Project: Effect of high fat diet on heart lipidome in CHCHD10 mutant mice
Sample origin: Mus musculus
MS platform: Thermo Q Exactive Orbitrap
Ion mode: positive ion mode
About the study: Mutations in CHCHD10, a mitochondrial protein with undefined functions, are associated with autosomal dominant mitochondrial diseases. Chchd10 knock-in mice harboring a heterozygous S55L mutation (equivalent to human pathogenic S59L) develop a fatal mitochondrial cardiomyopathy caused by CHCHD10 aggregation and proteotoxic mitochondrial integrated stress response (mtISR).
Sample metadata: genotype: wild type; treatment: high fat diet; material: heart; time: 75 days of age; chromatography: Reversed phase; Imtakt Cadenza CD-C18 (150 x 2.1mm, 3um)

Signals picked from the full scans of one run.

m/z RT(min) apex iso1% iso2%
328.321 9.51 1.9e6 21 2
569.436 9.51 8.6e5 42 10
969.484 9.51 7.5e5 53 15
337.274 9.51 6.0e5 25 -
907.510 9.51 6.0e5 48 16
942.547 9.51 5.4e5 51 17
604.473 9.51 4.2e5 47 10
632.505 9.51 3.3e5 48 13
368.425 9.53 6.9e5 28 4
654.516 9.59 7.3e5 37 8
510.356 9.59 4.0e5 25 5
679.412 9.74 7.2e5 40 11
653.396 9.80 8.0e5 33 8
675.378 9.80 3.0e5 38 -
925.520 9.82 4.0e6 52 15
947.502 9.82 2.6e6 52 16
907.510 9.82 1.3e6 50 16
969.484 9.82 1.1e6 51 15
942.547 9.82 6.2e5 54 17
991.466 9.82 4.1e5 50 15
963.471 9.82 4.0e5 50 18
985.453 9.82 3.1e5 49 17
610.489 9.84 7.2e5 34 8
565.365 10.09 8.9e5 31 4
566.463 10.09 5.5e5 31 5
543.383 10.12 6.8e5 32 5
413.319 10.12 4.1e5 25 -
591.380 10.14 2.4e6 36 5
569.399 10.14 2.2e6 35 5
310.310 10.14 1.4e6 22 3
439.335 10.14 1.2e6 28 4
607.354 10.14 3.3e5 34 13
790.560 10.16 3.5e5 46 15
820.549 10.20 3.6e5 56 -
538.423 10.22 5.2e5 33 7
838.560 10.22 4.8e5 51 -
524.371 10.24 4.2e5 - -
510.452 10.28 1.8e6 35 6
702.214 10.32 5.4e5 64 54
484.436 10.34 3.6e6 32 6
774.564 10.34 1.7e6 47 13
822.564 10.34 9.8e5 53 -
796.546 10.34 7.2e5 46 -
801.583 10.34 3.6e5 28 8
522.437 10.36 3.7e5 34 -
800.580 10.45 7.1e5 - -
494.360 10.47 1.7e6 29 5
516.343 10.47 5.3e5 25 -
814.560 10.47 3.1e5 46 -
336.326 10.53 1.5e6 24 3
798.564 10.57 4.9e5 52 -
354.409 10.65 5.6e6 27 3
391.284 10.67 1.0e6 25 -
413.266 10.67 4.4e5 28 4
340.394 10.69 3.9e6 25 3
774.564 10.71 4.7e5 51 -
326.378 10.84 3.4e5 24 -
567.380 10.86 1.7e6 34 5
545.398 10.86 1.3e6 34 5
415.335 10.86 7.0e5 24 -
583.354 10.86 3.5e5 31 10
593.396 10.88 4.5e6 35 6
571.414 10.88 3.3e6 34 6
441.351 10.88 1.6e6 30 4
553.403 10.88 4.0e5 36 -
616.472 10.88 3.6e5 39 -
927.536 10.88 3.0e5 50 17
609.369 10.90 8.5e5 34 12
393.297 10.96 6.0e5 24 3
580.434 11.23 7.7e5 33 7
597.430 11.23 3.5e5 37 9
473.318 11.26 1.8e6 31 5
574.439 11.26 6.1e5 39 9
619.412 11.26 5.5e5 36 9
560.423 11.26 3.0e5 33 7
518.376 11.28 3.2e5 36 7
411.344 11.38 4.1e5 26 -
925.520 11.48 2.8e6 52 16
947.502 11.48 1.4e6 53 16
942.547 11.48 6.5e5 48 16
969.484 11.48 6.4e5 49 14
599.503 11.48 5.0e5 39 10
856.512 11.95 1.4e6 53 15
370.404 11.95 5.3e5 26 3
878.494 11.95 3.8e5 55 15
776.232 12.13 3.9e5 65 53
802.538 12.20 3.2e5 50 -
788.543 12.30 5.8e5 47 15
337.273 12.30 5.5e5 22 -
793.498 12.30 4.8e5 53 14
593.395 12.34 3.0e5 31 -
802.594 12.40 5.4e5 51 16
321.315 12.46 2.3e6 27 4
360.323 12.46 9.1e5 24 -
303.304 12.46 5.0e5 19 -
832.511 12.54 2.5e6 53 18
854.493 12.54 7.8e5 52 -
876.474 12.54 3.5e5 53 16
512.467 12.61 1.1e6 37 6
850.535 12.65 1.3e6 54 16
612.162 12.67 3.9e5 51 -
419.315 12.69 4.5e5 25 -
826.595 12.71 1.1e6 57 13
900.559 12.71 8.6e5 56 17
800.578 12.71 4.3e5 49 -
848.577 12.71 4.0e5 52 -
905.514 12.73 6.5e5 55 18
623.503 12.73 5.7e5 48 10
822.563 12.73 5.3e5 49 -
798.564 12.73 5.0e5 45 -
883.532 12.73 3.3e5 58 19
858.527 12.73 3.3e5 - -
824.578 12.75 3.8e5 48 -
850.593 12.75 3.1e5 54 -
778.537 12.77 5.4e5 50 18
552.196 12.79 3.2e5 54 35
802.595 12.81 4.6e5 46 -
728.522 12.96 6.3e5 49 13
612.163 12.96 3.9e5 54 37
808.511 12.98 7.4e5 45 16
900.551 13.04 7.2e5 62 19
869.372 13.08 1.2e6 55 20
914.430 13.08 8.8e5 61 18
891.353 13.08 7.4e5 63 21
970.492 13.08 7.3e5 75 28
907.328 13.08 4.5e5 56 27
886.398 13.08 4.4e5 53 22
956.476 13.08 4.1e5 53 18
876.558 13.10 5.0e5 47 -
599.503 13.10 4.4e5 44 -
881.514 13.12 3.8e5 53 -
848.579 13.12 3.3e5 45 -
702.506 13.14 8.3e5 42 10
927.534 13.14 3.6e5 50 20
312.326 13.20 1.1e6 23 -
621.426 13.20 7.5e5 35 8
599.445 13.20 5.2e5 37 8
854.568 13.20 3.7e5 - -
754.537 13.22 1.9e6 45 12
826.534 13.22 8.8e5 51 -
595.411 13.26 8.4e5 38 7
573.429 13.26 6.1e5 34 -
1153.719 13.30 4.4e5 62 25
786.506 13.36 2.3e6 51 14
808.486 13.36 5.8e5 51 17
800.518 13.55 8.2e5 53 -
628.613 13.59 1.1e6 51 11
452.518 13.59 5.9e5 46 5
819.512 13.63 4.8e5 50 -
887.511 13.63 3.8e5 64 31
876.549 13.65 4.2e6 54 18
802.534 13.65 2.5e6 54 -
892.523 13.65 9.3e5 51 25
961.527 13.65 7.1e5 56 21
884.541 13.67 1.6e6 65 19
608.464 13.67 1.2e6 40 -
818.508 13.67 4.9e5 - -
824.578 13.67 3.4e5 42 -
774.565 13.69 3.2e5 53 -
925.539 13.71 7.3e5 48 19
903.559 13.73 7.8e5 45 14
920.584 13.73 6.3e5 54 16
643.528 13.73 4.9e5 53 14
642.628 13.75 6.1e5 49 12
792.552 13.75 4.0e5 47 -
900.557 13.77 1.9e6 52 32
788.542 13.77 1.4e6 46 13
623.502 13.77 1.3e6 46 11
905.513 13.77 1.2e6 77 -
599.502 13.77 1.1e6 44 10
883.531 13.77 7.3e5 - -
771.515 13.77 4.4e5 44 -
793.497 13.79 9.9e5 41 -
836.520 13.79 7.5e5 56 18
927.495 13.79 4.4e5 73 -
815.479 13.79 3.2e5 61 -
880.583 13.81 3.8e6 55 17
675.542 13.83 3.5e6 44 11
697.524 13.85 4.9e5 46 14
678.506 13.89 1.4e6 44 9
826.534 13.91 1.6e6 51 -
842.507 13.91 2.9e5 61 26
614.597 13.95 4.3e5 39 14
926.576 13.95 4.0e5 61 25
931.529 13.95 3.1e5 65 -
649.518 13.95 3.0e5 43 13
790.558 14.01 1.4e6 48 -
795.513 14.01 1.3e6 48 17
773.531 14.01 8.0e5 47 15
817.495 14.01 5.3e5 48 -
784.486 14.01 3.6e5 44 -
762.505 14.03 1.3e6 51 19
339.289 14.03 8.5e5 24 -
337.273 14.05 7.7e5 28 -
850.593 14.05 3.3e5 64 -
808.511 14.11 1.9e6 57 -
911.512 14.11 5.7e5 - -
850.250 14.11 5.0e5 81 62
739.513 14.11 4.1e5 - -
826.591 14.11 3.2e5 - -
702.507 14.11 2.9e5 38 -
723.538 14.13 2.7e6 60 -
776.517 14.13 1.1e6 - -
889.620 14.13 7.7e5 - -
931.506 14.13 3.9e5 - -
973.502 14.15 5.7e5 - -
950.522 14.15 4.0e5 95 -
937.526 14.17 5.8e6 58 20
920.537 14.17 3.0e6 71 13
953.500 14.17 1.5e6 44 -
871.525 14.17 1.2e6 - -
728.521 14.17 9.1e5 - -
830.718 14.19 1.3e6 - -
850.041 14.21 2.4e6 - -
768.553 14.21 1.3e6 - -
854.052 14.21 1.3e6 - -
985.675 14.21 1.2e6 - -
850.541 14.21 8.4e5 - -
841.554 14.23 2.3e6 76 -
704.520 14.25 2.5e6 - -
434.760 14.25 9.0e5 - -
705.551 14.25 8.9e5 - -
853.052 14.27 4.3e6 - -
849.543 14.27 1.3e6 - -
914.520 14.27 1.2e6 - -
892.029 14.27 7.7e5 - -
834.526 14.29 3.4e6 58 17
932.494 14.29 6.5e5 - -
986.676 14.29 6.4e5 - -
778.534 14.29 5.8e5 - -
705.525 14.31 1.0e6 - -
910.506 14.31 9.7e5 41 -
736.491 14.34 1.1e6 51 -
989.536 14.34 5.6e5 - -
1039.482 14.34 4.1e5 - -
888.622 14.36 1.2e6 - -
874.604 14.36 8.2e5 - -
826.591 14.36 6.1e5 - -
788.556 14.36 3.4e5 - -
774.564 14.38 9.1e5 - -
818.508 14.38 5.6e5 63 -
859.530 14.40 6.3e6 63 -
897.485 14.40 1.3e6 59 22
903.493 14.40 1.3e6 60 24
623.502 14.40 4.6e5 - -
810.595 14.42 4.1e5 - -
765.523 14.44 7.6e5 29 -
738.506 14.46 1.0e6 52 -
786.501 14.46 5.5e5 57 -
812.520 14.48 6.5e6 54 -
834.499 14.48 8.8e5 61 -
737.578 14.50 4.0e5 35 -
939.466 14.50 3.0e5 67 -
783.565 14.52 1.4e6 - -
798.563 14.52 5.4e5 48 -
742.537 14.52 5.3e5 42 -
800.579 14.52 3.4e5 51 -
850.474 14.52 3.2e5 67 -
820.582 14.54 9.1e5 58 -
929.510 14.56 2.4e6 58 -
923.499 14.56 2.3e6 49 18
826.534 14.56 1.9e6 48 -
906.597 14.56 8.8e5 59 -
930.604 14.56 8.7e5 64 20
770.510 14.56 6.5e5 63 -
945.484 14.56 4.4e5 51 -
991.481 14.56 3.6e5 49 -
762.541 14.58 2.0e6 48 -
802.534 14.58 2.0e6 - -
784.486 14.58 1.8e6 50 -
800.460 14.58 4.1e5 37 15
339.289 14.58 3.4e5 - -
840.574 14.58 3.2e5 - -
752.518 14.60 3.1e6 46 -
842.506 14.60 4.9e5 70 -
790.569 14.60 3.2e5 48 -
768.493 14.62 6.8e5 57 -
931.517 14.62 4.3e5 - -
837.495 14.64 3.2e5 - -
1014.489 14.64 3.1e5 - -
834.601 14.66 9.8e5 - -
601.443 14.66 3.4e5 39 -
838.536 14.68 5.1e5 46 -
429.372 14.72 3.0e6 37 6
815.537 14.72 6.4e5 - -
879.494 14.73 6.8e5 - -
785.517 14.73 4.2e5 31 -
575.502 14.79 6.5e6 42 9
704.522 14.79 3.8e6 46 11
857.516 14.79 3.3e6 52 -
814.534 14.79 1.3e6 - -
784.513 14.79 9.6e5 - -
816.546 14.79 6.0e5 - -
880.500 14.79 5.5e5 - -
835.530 14.81 3.3e6 54 22
788.558 14.81 2.0e6 48 -
686.181 14.81 7.8e5 56 -
965.543 14.81 5.9e5 - -
873.484 14.81 5.9e5 56 -
738.647 14.81 3.2e5 - -
914.532 14.83 2.2e6 47 -
926.527 14.83 4.3e5 - -
891.526 14.83 3.7e5 - -
865.625 14.85 7.6e5 46 -
899.509 14.85 4.2e5 - -
1015.637 14.85 4.0e5 - -
422.761 14.87 7.9e5 - -
826.043 14.87 6.6e5 - -
948.503 14.87 5.6e5 - -
809.682 14.87 4.5e5 - -
964.521 14.87 4.0e5 - -
829.053 14.89 2.6e6 24 -
810.527 14.89 2.4e6 43 24
896.534 14.89 2.0e6 63 -
817.560 14.89 1.3e6 64 -
890.522 14.89 8.6e5 - -
886.506 14.89 8.0e5 57 -
961.675 14.89 7.0e5 87 -
928.590 14.89 6.6e5 - -
651.533 14.89 4.8e5 - -
913.526 14.91 3.7e6 - -
688.179 14.91 4.7e5 - -
821.588 14.93 1.6e6 - -
864.618 14.93 1.1e6 - -
714.507 14.95 4.6e5 - -
861.546 14.97 4.5e6 60 26
883.530 14.97 4.1e6 54 -
908.533 14.97 5.3e5 - -
899.496 14.97 5.0e5 - -
840.546 15.01 6.3e5 - -
549.486 15.01 4.3e5 - -
841.555 15.03 5.7e5 - -
876.556 15.03 3.4e5 - -
764.557 15.05 4.5e6 48 19
647.502 15.05 2.3e6 52 -
870.538 15.05 2.2e6 56 -
813.512 15.05 7.2e5 - -
795.513 15.05 5.4e5 - -
712.489 15.05 5.0e5 - -
771.517 15.05 4.7e5 - -
628.213 15.05 4.7e5 - -
876.624 15.05 3.5e5 - -
790.562 15.05 3.4e5 - -
889.643 15.06 5.9e5 76 31
338.341 15.06 4.5e5 - -
875.624 15.06 3.6e5 - -
826.476 15.08 6.0e6 51 18
371.315 15.08 3.7e6 - -
599.502 15.08 1.2e6 58 -
910.429 15.08 3.5e5 - -
464.446 15.10 1.8e6 47 12
626.214 15.10 1.3e6 56 -
788.460 15.10 7.0e5 - -
807.507 15.10 5.1e5 - -
483.460 15.10 4.4e5 - -
520.412 15.10 3.5e5 - -
796.515 15.10 3.1e5 - -
778.535 15.12 5.1e6 50 -
721.584 15.12 3.8e6 48 10
792.516 15.12 2.9e6 40 46
802.535 15.12 2.3e6 54 -
366.372 15.12 1.2e6 29 -
482.456 15.12 8.4e5 - -
692.521 15.12 6.8e5 35 -
818.511 15.12 6.3e5 - -
811.604 15.12 5.5e5 36 -
743.567 15.12 5.4e5 42 -
939.540 15.12 5.1e5 - -
872.475 15.12 3.4e5 - -
504.438 15.14 6.7e5 50 -
814.496 15.14 5.3e5 - -
894.454 15.14 4.3e5 53 -
848.458 15.14 4.1e5 61 -
734.546 15.14 3.5e5 - -
796.583 15.14 3.0e5 - -
711.540 15.16 2.5e6 44 13
832.484 15.16 2.4e6 51 14
760.514 15.16 4.2e5 52 -
900.468 15.16 3.7e5 - -
850.592 15.18 1.3e6 53 21
834.526 15.18 6.3e5 - -
727.513 15.18 4.6e5 48 -
863.510 15.20 5.9e5 41 26
819.513 15.20 5.2e5 - -
638.498 15.22 4.3e5 - -
810.600 15.24 1.1e6 - -
760.483 15.24 8.7e5 57 -
738.506 15.26 5.6e6 46 12
1087.682 15.26 4.7e5 58 -
889.527 15.28 4.2e6 46 -
905.502 15.28 9.2e5 - -
862.507 15.28 5.4e5 - -
872.534 15.30 1.9e6 - -
738.541 15.30 1.5e6 48 -
902.525 15.30 5.0e5 - -
823.603 15.30 4.6e5 - -
991.635 15.32 4.0e5 - -
805.050 15.34 2.7e6 - -
793.555 15.34 1.1e6 67 -
841.624 15.34 8.3e5 - -
